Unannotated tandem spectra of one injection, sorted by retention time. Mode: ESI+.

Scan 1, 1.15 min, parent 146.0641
big peaks (above 25% of base peak): 118.063; 146.062 | mid-size peaks (5-25%): 126.954; 126.974; 129.016; 130.046 | small peaks (below 5%): 101.055

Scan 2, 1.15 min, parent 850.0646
big peaks (above 25% of base peak): 227.078; 583.973; 675.978; 808.009; 809.010 | mid-size peaks (5-25%): 148.064; 228.081; 312.064; 501.049; 515.056; 611.103; 644.005; 651.217; 812.023

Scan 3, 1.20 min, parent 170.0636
big peaks (above 25% of base peak): 170.061 | mid-size peaks (5-25%): 88.933; 128.952; 138.048; 151.077

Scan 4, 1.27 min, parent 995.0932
big peaks (above 25% of base peak): 922.020; 923.021 | mid-size peaks (5-25%): 216.955; 259.099; 283.026; 318.981; 339.936; 380.442; 547.854; 570.885; 635.971; 642.806; 864.043; 891.445

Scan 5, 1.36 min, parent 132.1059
big peaks (above 25% of base peak): 132.102 | mid-size peaks (5-25%): 89.064; 113.960; 114.092

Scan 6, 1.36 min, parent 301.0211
big peaks (above 25% of base peak): 160.942; 221.053 | mid-size peaks (5-25%): 170.066; 183.175; 185.083; 186.088; 209.031; 222.070; 263.144; 271.115

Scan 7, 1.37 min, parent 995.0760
big peaks (above 25% of base peak): 922.015 | mid-size peaks (5-25%): 293.927; 299.925; 433.934; 515.760; 655.888; 723.796; 765.052; 790.012; 791.008; 922.110; 922.976; 923.026; 938.333

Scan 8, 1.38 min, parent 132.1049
big peaks (above 25% of base peak): 86.098; 132.103

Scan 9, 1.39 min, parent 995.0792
big peaks (above 25% of base peak): 922.008; 923.018 | mid-size peaks (5-25%): 309.166; 430.875; 556.819; 561.786; 566.978; 647.302; 647.790; 664.841; 675.975; 690.904; 789.996; 924.026

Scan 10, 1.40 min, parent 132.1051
big peaks (above 25% of base peak): 86.098; 132.103 | mid-size peaks (5-25%): 113.966

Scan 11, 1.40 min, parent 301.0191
big peaks (above 25% of base peak): 176.092; 186.087; 187.092; 204.032; 221.060; 263.143 | mid-size peaks (5-25%): 185.073; 226.002; 238.073; 265.143; 283.151; 285.859; 291.112 | small peaks (below 5%): 246.229

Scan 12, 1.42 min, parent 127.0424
big peaks (above 25% of base peak): 127.040 | mid-size peaks (5-25%): 108.983; 109.064

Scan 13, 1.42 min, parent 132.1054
big peaks (above 25% of base peak): 86.098; 132.103

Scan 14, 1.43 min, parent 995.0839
big peaks (above 25% of base peak): 922.010 | mid-size peaks (5-25%): 241.098; 267.106; 281.133; 297.933; 321.928; 546.777; 556.833; 610.126; 645.853; 655.815; 789.991; 867.886; 923.011

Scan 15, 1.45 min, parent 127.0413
big peaks (above 25% of base peak): 103.948; 127.044

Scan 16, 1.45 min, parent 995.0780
big peaks (above 25% of base peak): 922.007 | mid-size peaks (5-25%): 76.078; 341.936; 377.962; 383.930; 411.959; 442.966; 468.845; 577.021; 584.970; 675.966; 791.097; 818.944; 923.013

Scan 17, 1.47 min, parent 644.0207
big peaks (above 25% of base peak): 644.014 | mid-size peaks (5-25%): 173.092; 226.097; 259.966; 394.839; 419.225; 623.924 | small peaks (below 5%): 530.845; 604.719

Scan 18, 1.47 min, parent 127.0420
big peaks (above 25% of base peak): 127.042 | mid-size peaks (5-25%): 99.002; 109.031

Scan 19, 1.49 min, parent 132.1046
big peaks (above 25% of base peak): 86.098; 132.105 | mid-size peaks (5-25%): 113.954; 113.968; 115.072

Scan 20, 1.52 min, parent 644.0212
big peaks (above 25% of base peak): 277.209; 319.028; 401.055; 408.800; 423.914; 435.002; 441.960; 496.056; 512.192; 601.997; 619.011

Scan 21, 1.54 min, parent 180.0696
big peaks (above 25% of base peak): 105.034; 180.067 | mid-size peaks (5-25%): 106.036; 116.973; 121.108; 134.066; 139.968; 141.024; 143.037; 146.954; 162.061; 175.991; 176.972 | small peaks (below 5%): 106.074

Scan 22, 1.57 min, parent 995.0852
big peaks (above 25% of base peak): 922.014; 922.994; 923.020 | mid-size peaks (5-25%): 165.061; 329.969; 413.948; 431.945; 492.680; 545.780; 565.980; 608.812; 677.979; 692.149; 865.842

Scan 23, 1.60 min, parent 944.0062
big peaks (above 25% of base peak): 943.999 | mid-size peaks (5-25%): 200.060; 252.907; 255.970; 453.146; 455.993; 533.840; 598.456; 636.870; 643.990; 687.174; 704.839; 785.060; 919.960

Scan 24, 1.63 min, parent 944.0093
big peaks (above 25% of base peak): 277.102; 475.120; 520.018; 520.784; 625.972; 787.024; 812.878; 816.236; 818.803; 820.790; 835.785; 837.880; 864.963; 937.890

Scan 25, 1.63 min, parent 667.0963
big peaks (above 25% of base peak): 622.033 | mid-size peaks (5-25%): 267.939; 334.934; 350.941; 351.966; 379.787; 420.962; 425.946; 457.995; 478.002; 540.005; 582.927; 622.086; 623.053

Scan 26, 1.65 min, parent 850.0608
big peaks (above 25% of base peak): 808.006; 808.993; 850.050 | mid-size peaks (5-25%): 202.061; 339.936; 348.014; 411.950; 543.979; 546.072; 563.965; 604.986; 636.872; 675.986; 765.606

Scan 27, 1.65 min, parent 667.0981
big peaks (above 25% of base peak): 622.023 | mid-size peaks (5-25%): 213.913; 254.919; 270.970; 272.851; 291.930; 329.962; 414.954; 475.996; 478.984; 540.010; 600.398; 623.033; 624.035

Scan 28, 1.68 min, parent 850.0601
big peaks (above 25% of base peak): 807.989; 850.051 | mid-size peaks (5-25%): 185.119; 454.851; 526.931; 543.959; 584.958; 607.988; 655.980; 675.668; 675.986; 676.988; 809.040; 847.141

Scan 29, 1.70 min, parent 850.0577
big peaks (above 25% of base peak): 807.996 | mid-size peaks (5-25%): 155.986; 173.987; 235.988; 300.911; 319.935; 320.924; 505.446; 521.005; 523.960; 808.081; 808.982; 810.023; 811.886

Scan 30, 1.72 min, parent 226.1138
big peaks (above 25% of base peak): 167.104; 173.130

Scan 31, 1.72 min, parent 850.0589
big peaks (above 25% of base peak): 807.995 | mid-size peaks (5-25%): 175.996; 202.046; 227.927; 228.117; 281.134; 291.974; 360.928; 431.941; 519.942; 523.965; 695.987; 800.499; 809.008

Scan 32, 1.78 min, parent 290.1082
big peaks (above 25% of base peak): 244.100; 245.084; 290.104 | mid-size peaks (5-25%): 132.012; 166.016; 174.063; 231.110

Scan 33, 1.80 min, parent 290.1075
big peaks (above 25% of base peak): 126.054; 135.079; 148.964; 251.118; 290.104 | mid-size peaks (5-25%): 230.983; 272.097

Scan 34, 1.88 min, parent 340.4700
big peaks (above 25% of base peak): 98.057; 114.034; 160.045; 176.073; 176.092; 204.104; 209.951; 221.127; 230.052; 246.122; 263.148; 273.003 | mid-size peaks (5-25%): 186.097; 301.119

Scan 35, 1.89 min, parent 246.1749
big peaks (above 25% of base peak): 86.101; 154.024; 187.025; 187.100; 188.988; 223.055

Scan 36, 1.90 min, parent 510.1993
big peaks (above 25% of base peak): 130.083; 176.094; 246.140; 263.120; 263.144; 283.112; 284.907; 333.099; 356.030; 361.142; 438.201; 471.704; 488.716; 510.201

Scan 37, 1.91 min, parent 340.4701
big peaks (above 25% of base peak): 160.043; 176.093; 263.143 | mid-size peaks (5-25%): 86.060; 98.060; 158.081; 162.048; 186.091; 203.109; 217.067; 219.107; 230.052; 246.127; 335.101

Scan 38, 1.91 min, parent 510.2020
big peaks (above 25% of base peak): 172.102; 218.100; 263.147; 289.072; 361.120; 423.142; 510.202 | mid-size peaks (5-25%): 162.016; 213.037; 245.127; 248.130; 292.153; 422.652; 488.199

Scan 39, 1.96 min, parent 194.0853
big peaks (above 25% of base peak): 76.040; 91.055; 194.084 | mid-size peaks (5-25%): 151.943

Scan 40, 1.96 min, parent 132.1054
big peaks (above 25% of base peak): 86.099; 87.100; 132.103 | mid-size peaks (5-25%): 113.964

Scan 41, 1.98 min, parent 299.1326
big peaks (above 25% of base peak): 160.043; 263.145 | mid-size peaks (5-25%): 99.046; 114.038; 115.043; 133.084; 148.069; 176.065; 176.094; 186.087; 204.094; 221.121; 246.119; 278.136

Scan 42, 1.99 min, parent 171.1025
big peaks (above 25% of base peak): 171.100 | mid-size peaks (5-25%): 97.995; 112.961; 130.964; 148.985; 153.084; 167.156 | small peaks (below 5%): 153.174

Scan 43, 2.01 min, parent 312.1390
big peaks (above 25% of base peak): 99.045; 140.072; 150.058; 160.042; 168.074; 176.089; 183.097; 192.071; 203.116; 217.065; 246.126; 263.144 | mid-size peaks (5-25%): 178.793; 292.144

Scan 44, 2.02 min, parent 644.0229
big peaks (above 25% of base peak): 201.077; 341.132; 367.040; 368.310; 376.945; 385.209; 391.451; 420.908; 434.014; 464.101; 473.019; 511.103; 553.122 | mid-size peaks (5-25%): 492.330

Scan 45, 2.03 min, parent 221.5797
big peaks (above 25% of base peak): 84.046; 96.084; 130.054; 148.054; 149.051; 157.088; 159.037; 177.060; 182.929 | mid-size peaks (5-25%): 176.056; 203.074

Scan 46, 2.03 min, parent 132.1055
big peaks (above 25% of base peak): 86.100; 98.962 | mid-size peaks (5-25%): 113.963

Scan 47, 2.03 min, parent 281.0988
big peaks (above 25% of base peak): 100.023; 136.078; 136.100; 146.028; 177.115; 204.024; 227.121; 234.999; 262.084; 279.097

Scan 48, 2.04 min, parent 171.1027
big peaks (above 25% of base peak): 171.104 | mid-size peaks (5-25%): 128.945; 132.001; 148.975

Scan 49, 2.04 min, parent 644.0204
big peaks (above 25% of base peak): 644.017 | mid-size peaks (5-25%): 175.038; 267.110; 387.193; 408.922; 464.136; 485.173; 491.265; 509.102; 541.332; 560.954; 565.123 | small peaks (below 5%): 475.312; 641.266

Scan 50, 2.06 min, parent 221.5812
big peaks (above 25% of base peak): 130.051; 148.052 | mid-size peaks (5-25%): 84.048; 176.057; 181.090 | small peaks (below 5%): 108.059; 120.042; 124.050; 177.067; 198.080

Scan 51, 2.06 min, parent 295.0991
big peaks (above 25% of base peak): 295.099 | mid-size peaks (5-25%): 115.080; 130.082; 192.955; 193.138; 194.021; 221.049; 247.031; 263.996 | small peaks (below 5%): 176.054; 245.154

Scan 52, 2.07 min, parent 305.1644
big peaks (above 25% of base peak): 110.071; 142.052; 174.103; 204.008; 221.128; 246.125; 261.063; 264.044; 267.206; 286.190; 289.177

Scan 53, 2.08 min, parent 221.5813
big peaks (above 25% of base peak): 148.051; 176.056 | mid-size peaks (5-25%): 102.056; 120.045; 176.031; 177.058; 187.104; 193.906

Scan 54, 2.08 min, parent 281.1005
big peaks (above 25% of base peak): 101.025; 136.080; 146.029 | mid-size peaks (5-25%): 133.090; 137.081; 163.058; 207.011; 217.067; 259.957; 263.154; 279.092

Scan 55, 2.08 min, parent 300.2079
big peaks (above 25% of base peak): 283.177 | mid-size peaks (5-25%): 84.083; 89.063; 130.045; 133.091; 167.977; 177.111; 221.135; 222.133; 276.262; 283.116; 283.218; 284.042; 284.158

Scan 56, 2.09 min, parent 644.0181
big peaks (above 25% of base peak): 644.020 | mid-size peaks (5-25%): 85.042; 244.094; 309.058; 321.936; 442.161; 451.953; 480.080; 497.010; 502.238; 503.070; 546.956; 566.042; 585.998

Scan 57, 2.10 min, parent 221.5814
big peaks (above 25% of base peak): 130.052; 148.053; 176.057 | mid-size peaks (5-25%): 84.048; 102.053; 103.057; 121.051; 134.051; 149.063; 157.045; 163.114; 165.068; 177.061; 178.070

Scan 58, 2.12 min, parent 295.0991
big peaks (above 25% of base peak): 176.050; 295.099 | mid-size peaks (5-25%): 106.046; 120.047; 123.046; 128.048; 140.156; 176.099; 179.062; 183.935; 203.070; 235.092; 266.033; 279.209

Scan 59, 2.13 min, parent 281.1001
big peaks (above 25% of base peak): 91.055; 146.027 | mid-size peaks (5-25%): 100.018; 130.048; 149.019; 163.061; 192.774; 204.023; 217.133; 222.038; 237.093; 238.184; 279.244 | small peaks (below 5%): 221.258

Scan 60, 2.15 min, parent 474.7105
big peaks (above 25% of base peak): 160.042; 263.147 | mid-size peaks (5-25%): 110.064; 114.038; 176.069; 176.093; 220.042; 221.120; 246.127; 335.103; 351.158; 352.146; 395.189; 459.195

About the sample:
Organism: Homo sapiens
Acquired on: maXis
Study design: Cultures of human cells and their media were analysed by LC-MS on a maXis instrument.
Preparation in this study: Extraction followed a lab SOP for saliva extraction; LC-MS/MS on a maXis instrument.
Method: maXis
Material: cell culture
Study: Human cell cultures
